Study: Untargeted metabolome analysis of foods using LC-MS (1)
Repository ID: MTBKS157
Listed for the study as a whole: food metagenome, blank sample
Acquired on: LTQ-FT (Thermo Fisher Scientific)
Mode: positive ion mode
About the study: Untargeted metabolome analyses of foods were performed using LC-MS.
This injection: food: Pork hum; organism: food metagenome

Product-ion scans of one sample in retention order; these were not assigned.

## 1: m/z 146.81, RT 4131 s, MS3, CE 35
strong (>30%): 68.96 110.89 129.07
medium (5-30%): 80.91 87.03

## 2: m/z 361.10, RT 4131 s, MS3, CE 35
strong (>30%): 343.22
medium (5-30%): 269.16 281.15 299.21
weak (<5%): 203.19 243.35

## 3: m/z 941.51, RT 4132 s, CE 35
strong (>30%): 439.52 597.47 619.68 794.99 796.51 863.11 911.58
medium (5-30%): 322.98 598.55

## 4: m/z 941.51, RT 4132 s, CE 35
strong (>30%): 439.16 617.35 933.79
medium (5-30%): 424.38 441.82 781.56 829.30 910.00
weak (<5%): 436.87

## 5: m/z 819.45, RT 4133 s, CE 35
strong (>30%): 343.22 361.21
medium (5-30%): 269.16 281.12 299.10 481.52 657.51 685.64
weak (<5%): 271.30 379.22 627.35 644.97 651.71 692.59 739.38 743.39 801.63

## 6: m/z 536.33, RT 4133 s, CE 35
strong (>30%): 518.38
weak (<5%): 500.37

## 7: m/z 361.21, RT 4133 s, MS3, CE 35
strong (>30%): 343.22
medium (5-30%): 269.19 299.13
weak (<5%): 181.06 184.62 259.20 278.96 280.88 317.08 325.35 333.06

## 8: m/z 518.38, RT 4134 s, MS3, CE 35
strong (>30%): 500.44
medium (5-30%): 184.07
weak (<5%): 258.37 267.32 501.10

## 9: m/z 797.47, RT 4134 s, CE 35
strong (>30%): 423.31 441.32 599.28
medium (5-30%): 405.37 581.39 617.00
weak (<5%): 247.00 315.18 320.46 339.03 351.09 365.23 377.35 383.30 411.34 458.76 634.97

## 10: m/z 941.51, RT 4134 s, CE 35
strong (>30%): 422.25 439.06 459.17 633.83 639.20 796.30 911.36

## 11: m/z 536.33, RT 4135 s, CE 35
strong (>30%): 518.37
weak (<5%): 500.44

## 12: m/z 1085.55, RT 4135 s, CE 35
strong (>30%): 391.26 472.91 1067.82
medium (5-30%): 347.64 390.15 902.61

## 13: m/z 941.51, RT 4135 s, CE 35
strong (>30%): 283.51 361.24 399.86 441.08 673.10
medium (5-30%): 264.30

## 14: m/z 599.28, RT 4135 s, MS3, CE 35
strong (>30%): 423.50 441.36 581.46
medium (5-30%): 184.98 229.33 245.14 247.15 257.17 279.15 349.20 351.31 363.38 365.38 405.47 411.31 419.30 421.35 519.41
weak (<5%): 203.22 227.09 323.20 553.48

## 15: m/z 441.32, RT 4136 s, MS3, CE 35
strong (>30%): 423.39
medium (5-30%): 172.96 405.37
weak (<5%): 187.22 189.22 190.85 193.22 195.41 203.22 215.08 217.21 235.17 247.11 253.24 257.38 283.37 294.95 301.43 351.60 365.54 371.67 411.45

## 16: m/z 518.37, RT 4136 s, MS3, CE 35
strong (>30%): 500.48
medium (5-30%): 183.95

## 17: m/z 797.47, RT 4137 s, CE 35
strong (>30%): 423.33 441.34 599.37
medium (5-30%): 405.42 581.50 617.12
weak (<5%): 245.10 247.15 365.33 383.32 635.05

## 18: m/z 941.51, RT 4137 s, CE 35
strong (>30%): 271.33 309.28 439.17 778.95 795.04 796.15 892.60 902.40
medium (5-30%): 313.08 440.30 441.25 444.10 554.29 597.64 615.99 766.12 773.87 924.47

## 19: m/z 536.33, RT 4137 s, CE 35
strong (>30%): 518.44
weak (<5%): 407.02 500.56

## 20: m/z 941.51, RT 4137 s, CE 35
strong (>30%): 440.53 598.23 797.65 845.36 914.75

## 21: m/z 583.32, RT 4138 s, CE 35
strong (>30%): 341.42 565.25
medium (5-30%): 297.16
weak (<5%): 269.14 298.18 299.22 421.35 429.30 504.56 509.34 510.03 523.29 538.46 539.39 555.42 566.24

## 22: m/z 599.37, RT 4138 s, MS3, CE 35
strong (>30%): 405.38 423.45 441.41 581.43
medium (5-30%): 217.09 230.99 279.50 327.22 379.37 397.52 411.41
weak (<5%): 187.30 191.24 213.28 245.08 246.99 257.19 329.42 361.45 391.44 393.41 569.41

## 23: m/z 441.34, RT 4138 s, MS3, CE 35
strong (>30%): 423.42
medium (5-30%): 195.13 219.10 267.33 286.92 301.38 405.41 411.46
weak (<5%): 149.04 176.86 203.19 207.15 213.19 215.55 217.23 231.54 247.23 275.49 327.30 329.25 363.40 383.27

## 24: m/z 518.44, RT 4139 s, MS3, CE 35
strong (>30%): 500.49
medium (5-30%): 184.12

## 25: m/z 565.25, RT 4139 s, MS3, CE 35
strong (>30%): 341.43
medium (5-30%): 477.51
weak (<5%): 156.54 195.32 249.13 421.19 443.33 504.48 505.39 506.49 521.78 537.55 538.40 547.51

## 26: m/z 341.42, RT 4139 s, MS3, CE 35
strong (>30%): 109.02 229.44 247.14 249.31 285.01
medium (5-30%): 102.72 121.01 123.13 137.06 150.83 191.29 207.24 267.04 285.62 323.64

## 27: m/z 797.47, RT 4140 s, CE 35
strong (>30%): 423.33 441.37 599.35
medium (5-30%): 405.29 581.41 617.01
weak (<5%): 233.42 247.14 365.14 379.18 383.27 411.53 617.62 634.94 734.12

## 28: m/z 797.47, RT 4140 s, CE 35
strong (>30%): 423.40 441.25 599.30
medium (5-30%): 405.41 581.40 600.36 617.25
weak (<5%): 247.12 283.27 320.88 338.98 365.24 379.20 383.32 424.41 442.38 458.86 582.44 616.54 618.23 634.85

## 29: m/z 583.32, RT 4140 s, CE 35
strong (>30%): 341.42 565.23
medium (5-30%): 297.19
weak (<5%): 299.15 402.48 420.95 429.20 510.37 524.16 537.35 539.59 566.38 574.49

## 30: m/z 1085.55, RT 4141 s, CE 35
strong (>30%): 473.45 528.98 584.58 849.14 905.27
medium (5-30%): 402.03 674.77
